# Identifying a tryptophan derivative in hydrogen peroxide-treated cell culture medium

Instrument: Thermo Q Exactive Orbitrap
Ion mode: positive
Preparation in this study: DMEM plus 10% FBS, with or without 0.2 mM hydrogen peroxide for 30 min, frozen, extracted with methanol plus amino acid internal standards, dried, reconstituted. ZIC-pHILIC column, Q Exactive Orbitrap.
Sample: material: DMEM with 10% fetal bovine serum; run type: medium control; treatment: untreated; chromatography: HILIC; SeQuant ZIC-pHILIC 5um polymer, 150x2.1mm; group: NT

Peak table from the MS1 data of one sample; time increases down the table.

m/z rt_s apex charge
149.0572 890 1.2e5 -
205.1540 890 7.6e4 -
223.9443 890 4.4e4 -
212.1490 893 5.9e4 -
104.1271 894 8.3e4 -
260.1959 898 7.6e4 1
144.9503 900 3.0e4 -
131.1178 902 3.8e5 1
203.0061 902 1.2e5 -
218.9835 902 5.7e4 -
147.9834 902 3.1e4 -
235.9122 904 7.4e4 -
118.0794 904 3.5e4 -
89.0715 904 3.3e4 -
172.1158 904 3.3e4 -
132.1149 904 3.0e4 -
110.0716 905 1.2e5 -
142.9480 905 7.9e4 -
164.9202 907 5.5e4 -
212.0397 907 5.0e4 -
82.0144 907 2.9e4 -
145.0139 911 2.9e4 -
122.0715 916 7.8e4 -
212.0379 923 5.6e4 -
217.9495 923 3.7e4 -
189.1341 923 3.5e4 -
250.0502 925 9.1e4 1
201.9720 925 4.4e4 -
92.0711 925 3.7e4 -
82.0144 925 3.3e4 -
144.9501 925 2.9e4 -
306.0745 929 2.7e5 1
329.0534 929 5.6e4 -
134.1175 929 5.2e4 -
328.0563 929 4.1e4 -
365.6778 930 3.4e4 2
254.0442 937 3.7e4 -
250.0372 940 1.1e5 1
309.0871 949 7.2e4 -
599.0637 951 8.1e4 1
145.9853 951 7.4e4 -
598.0670 951 6.6e4 -
308.0900 951 5.7e4 -
273.1548 952 5.7e4 1
166.0642 955 1.5e5 -
165.0699 955 5.2e4 -
82.0144 955 2.8e4 -
223.9538 956 3.0e4 -
220.9247 961 3.5e4 -
164.1279 976 1.6e5 1
82.0144 976 3.2e4 -
164.9297 976 3.1e4 -
185.1279 994 2.9e4 -
212.0392 995 5.1e4 -
82.0144 995 3.2e4 -
357.2485 1000 5.9e4 1
76.0763 1001 1.2e5 -
179.1281 1001 7.0e4 -
189.1593 1008 1.8e5 1
139.0501 1009 6.8e4 -
202.6464 1013 6.6e4 -
212.1499 1013 5.2e4 -
165.0674 1015 1.1e5 -
212.0379 1027 4.7e4 -
133.0688 1038 3.8e4 -
116.0477 1038 3.2e4 -
70.0657 1043 1.5e5 -
212.1506 1043 4.8e4 -
134.0941 1044 3.3e5 1
117.0678 1044 2.4e5 1
212.0395 1045 4.2e4 -
133.0696 1045 4.0e4 -
177.0865 1045 3.6e4 -
116.0484 1045 3.4e4 -
117.0677 1049 2.3e5 -
212.1514 1051 4.4e4 -
212.1513 1066 4.5e4 -
82.0144 1066 3.3e4 -
216.6312 1070 1.4e5 2
72.0814 1077 9.1e4 -
145.1050 1077 2.8e4 -
247.1644 1079 3.1e4 -
162.1252 1082 1.1e5 1
82.0144 1082 3.9e4 -
163.1222 1083 5.1e4 -
252.1562 1086 5.4e4 -
253.1533 1086 2.8e4 -
252.1624 1087 4.3e4 -
123.5944 1088 5.8e4 -
128.9535 1090 2.8e5 -
124.0412 1090 2.4e5 -
120.9724 1090 1.2e5 -
186.9435 1090 7.2e4 -
162.9288 1091 6.1e4 -
255.0967 1097 1.3e5 1
195.9737 1104 4.0e4 -
123.0553 1105 1.1e5 -
197.0078 1105 7.2e4 -
202.9210 1105 4.9e4 -
235.0795 1110 3.9e4 -
212.0394 1112 4.7e4 -
212.1513 1117 4.5e4 -
82.0144 1117 3.4e4 -
212.0376 1122 4.6e4 -
137.0708 1123 2.4e5 1
82.0143 1127 3.1e4 -
406.1881 1133 1.2e5 -
147.0797 1136 2.1e5 -
147.1443 1137 2.3e5 1
251.1343 1139 8.5e4 -
212.0392 1139 6.5e4 -
231.0683 1139 4.2e4 -
406.6898 1139 3.8e4 -
337.1685 1139 3.3e4 -
147.0806 1140 2.2e5 -
148.1097 1140 9.7e4 -
267.1118 1140 7.2e4 -
212.1510 1140 7.1e4 -
147.0148 1140 6.6e4 -
315.1867 1140 4.6e4 -
155.0923 1140 3.7e4 -
82.0144 1140 3.2e4 -
155.1625 1140 3.2e4 -
154.1297 1140 3.0e4 -
331.1641 1140 2.9e4 -
129.1023 1141 2.8e5 1
154.1234 1141 9.3e4 -
112.0760 1141 2.9e4 -
191.0761 1142 2.4e5 1
209.0741 1142 1.3e5 -
210.1081 1142 1.2e5 1
226.0854 1142 9.9e4 -
177.1085 1142 9.7e4 -
366.2137 1142 7.3e4 -
102.0917 1142 7.2e4 -
199.1162 1142 5.6e4 -
225.0514 1142 4.4e4 -
136.1000 1142 3.0e4 -
284.0758 1142 2.8e4 -
130.0589 1144 7.8e4 -
212.0377 1144 7.2e4 -
130.1125 1144 7.1e4 -
212.1493 1144 6.5e4 -
128.0707 1146 6.2e4 -
600.2822 1146 5.4e4 -
249.0663 1146 5.0e4 -
266.0778 1148 4.5e4 -
99.0921 1149 5.1e4 -
199.0902 1149 2.9e4 -
82.0144 1166 4.3e4 -
252.1621 1167 4.0e4 -
82.0144 1170 3.5e4 -
128.9535 1178 2.7e5 -
223.9442 1181 3.3e4 -
88.0875 1181 3.0e4 -
212.1503 1182 5.9e4 -
125.0379 1185 2.8e5 -
175.0757 1186 1.9e5 -
175.1597 1186 1.6e5 -
130.0974 1186 1.2e5 -
139.0500 1186 6.0e4 -
82.0143 1190 4.1e4 -
175.1602 1192 3.4e5 -
185.0802 1192 1.2e5 -
185.1719 1193 1.4e5 -
182.0232 1193 4.3e4 -
155.9815 1194 3.2e4 -
212.0392 1196 6.0e4 -
177.1251 1196 3.6e4 -
116.0707 1197 2.6e5 -
158.0921 1198 1.6e5 -
386.2054 1198 7.2e4 1
219.0821 1198 5.3e4 -
167.1032 1198 5.1e4 -
185.1725 1200 2.3e5 -
197.1002 1200 1.9e5 1
219.1080 1200 1.9e5 1
177.1186 1200 2.8e4 -
175.1595 1201 3.6e5 1
237.0798 1201 4.9e4 -
254.0914 1201 4.2e4 -
130.0974 1202 2.5e5 -
238.1139 1202 7.5e4 -
82.0143 1202 5.8e4 -
175.1613 1204 3.7e5 1
207.1085 1204 9.2e4 -
212.1511 1204 6.4e4 -
248.1222 1204 3.6e4 -
123.0648 1204 2.9e4 -
184.1299 1205 2.6e5 -
180.0440 1205 1.5e5 1
229.1161 1205 9.8e4 -
174.9920 1205 9.2e4 -
396.2138 1205 3.8e4 -
292.1406 1205 3.0e4 -
70.0657 1206 4.3e4 -
185.0800 1208 1.7e5 -
122.0845 1208 6.9e4 -
212.1491 1208 5.7e4 -
182.0233 1208 4.7e4 -
